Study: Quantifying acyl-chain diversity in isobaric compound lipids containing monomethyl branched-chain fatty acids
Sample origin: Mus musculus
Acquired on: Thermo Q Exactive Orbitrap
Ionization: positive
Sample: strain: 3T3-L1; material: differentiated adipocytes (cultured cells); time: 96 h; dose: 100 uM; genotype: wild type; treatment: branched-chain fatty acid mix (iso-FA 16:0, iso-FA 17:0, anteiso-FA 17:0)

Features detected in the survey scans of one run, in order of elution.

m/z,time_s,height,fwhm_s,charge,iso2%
874.784,987,9.7e5,2,1,-
829.797,987,8.3e5,2,1,-
801.552,987,7.0e5,5,1,-
792.706,987,6.7e5,2,1,-
834.753,987,6.6e5,2,1,-
796.737,987,6.4e5,2,1,-
855.812,987,5.6e5,2,1,-
827.781,987,5.0e5,2,1,-
862.784,987,4.8e5,2,1,-
808.737,987,4.1e5,2,1,-
864.799,987,3.9e5,2,1,-
831.811,987,3.8e5,2,1,-
810.751,987,2.6e5,2,-,-
827.708,987,2.5e5,3,1,-
872.768,987,2.5e5,2,1,-
904.829,987,2.4e5,3,1,-
806.722,987,2.4e5,2,1,-
844.738,987,2.3e5,2,1,-
549.487,987,2.2e5,2,-,-
836.768,988,7.0e5,2,1,-
857.828,988,4.5e5,2,1,27
902.815,988,3.0e5,2,1,-
825.693,988,2.3e5,3,-,-
874.784,991,1.8e6,1,1,-
829.797,991,1.4e6,1,1,-
836.768,991,1.3e6,1,1,-
792.706,991,1.2e6,1,1,-
796.736,991,1.2e6,1,1,-
834.753,991,1.0e6,1,1,-
857.827,991,9.4e5,1,1,25
855.812,991,8.8e5,1,1,-
827.780,991,8.2e5,1,1,-
864.799,991,7.9e5,1,1,25
808.737,991,7.9e5,1,1,-
862.784,991,7.8e5,1,1,-
777.232,991,6.5e5,5,1,36
902.815,991,5.5e5,1,1,-
872.769,991,4.6e5,1,1,-
806.722,991,4.3e5,1,1,-
549.486,991,4.1e5,1,1,-
